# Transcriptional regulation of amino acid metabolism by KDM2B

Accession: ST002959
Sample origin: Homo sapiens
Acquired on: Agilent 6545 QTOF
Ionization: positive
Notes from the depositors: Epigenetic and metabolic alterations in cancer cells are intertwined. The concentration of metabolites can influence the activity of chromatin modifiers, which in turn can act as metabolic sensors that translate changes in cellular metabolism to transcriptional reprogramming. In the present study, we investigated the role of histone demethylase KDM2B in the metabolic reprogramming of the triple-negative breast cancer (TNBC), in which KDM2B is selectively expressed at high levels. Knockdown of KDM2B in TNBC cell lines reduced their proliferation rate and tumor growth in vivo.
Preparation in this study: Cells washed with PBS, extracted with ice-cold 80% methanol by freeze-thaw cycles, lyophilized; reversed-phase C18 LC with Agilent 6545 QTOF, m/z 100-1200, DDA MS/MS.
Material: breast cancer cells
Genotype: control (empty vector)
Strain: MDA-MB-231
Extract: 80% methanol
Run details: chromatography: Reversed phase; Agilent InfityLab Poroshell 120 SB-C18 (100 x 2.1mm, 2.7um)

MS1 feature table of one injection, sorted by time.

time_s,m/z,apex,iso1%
71,706.5249,4.6e5,-
71,740.5461,4.6e5,-
71,286.7710,4.0e5,-
71,646.5696,4.0e5,-
71,700.5796,3.9e5,-
71,808.4424,3.9e5,-
71,592.6036,3.8e5,-
71,736.5080,3.8e5,-
71,750.5097,3.8e5,-
71,100.9171,3.7e5,-
71,852.4716,3.3e5,-
71,698.5844,3.3e5,-
71,670.5630,3.2e5,-
71,462.6439,3.1e5,-
71,346.7267,3.1e5,-
71,542.6783,3.0e5,-
71,654.6218,2.9e5,-
71,708.5217,2.8e5,-
71,818.4704,2.6e5,-
71,918.4133,2.5e5,-
72,572.6353,1.4e6,-
72,546.6115,1.4e6,-
72,506.6256,1.3e6,-
72,266.0097,1.2e6,-
72,512.6812,1.2e6,-
72,486.6565,1.2e6,-
72,408.7898,1.2e6,-
72,504.6279,1.1e6,-
72,632.5942,1.1e6,-
72,193.1307,1.1e6,-
72,630.5947,1.1e6,-
72,412.7378,9.8e5,-
72,474.6908,9.2e5,-
72,664.5258,8.6e5,-
72,622.5440,8.3e5,-
72,186.9114,8.3e5,-
72,530.6524,8.0e5,-
72,468.7443,7.2e5,-
72,225.0341,6.4e5,-
72,688.5538,6.3e5,-
72,271.0392,6.0e5,-
72,416.7315,5.9e5,-
72,580.6693,5.8e5,-
72,403.9095,5.4e5,-
72,642.6237,5.2e5,-
72,648.5652,4.7e5,-
72,668.5209,4.3e5,-
72,806.4455,4.2e5,-
72,441.2972,3.8e5,-
72,528.6554,3.8e5,-
72,98.0214,3.5e5,-
72,638.6280,3.5e5,-
72,602.5733,3.4e5,-
72,704.5269,2.6e5,-
72,232.2011,2.5e5,-
72,204.9218,2.1e5,-
72,306.9569,1.5e6,-
72,151.0474,1.5e6,-
72,389.8782,1.4e6,-
72,447.8371,1.3e6,-
72,780.4448,1.3e6,-
72,604.5707,1.3e6,-
72,445.8398,1.3e6,-
72,784.4357,1.3e6,-
72,157.1695,1.2e6,-
72,338.0493,1.0e6,-
72,366.9128,1.0e6,-
72,308.9534,9.9e5,-
72,364.9149,9.8e5,-
72,666.5249,9.1e5,-
72,505.7958,8.6e5,-
72,544.6141,8.2e5,-
72,786.4351,8.0e5,-
72,250.9951,7.9e5,-
72,798.4156,7.2e5,-
72,634.5916,7.0e5,-
72,844.4417,7.0e5,-
72,778.4471,6.9e5,-
72,662.5280,6.7e5,-
72,563.7526,6.5e5,-
72,155.0422,6.4e5,-
72,842.4424,6.4e5,-
72,800.4146,6.2e5,-
72,381.9270,6.0e5,-
72,796.4183,6.0e5,-
72,124.0367,6.0e5,-
72,379.9298,5.7e5,-
72,401.9120,5.5e5,-
72,328.9976,5.5e5,-
72,520.7160,4.8e5,-
72,197.1002,4.5e5,-
72,846.4386,4.5e5,-
72,343.8610,4.3e5,-
72,840.4477,4.3e5,-
72,399.9062,4.2e5,-
72,397.9103,3.5e5,-
72,476.6877,2.9e5,-
72,396.0083,2.9e5,-
72,235.9668,2.9e5,-
72,177.0242,2.6e5,-
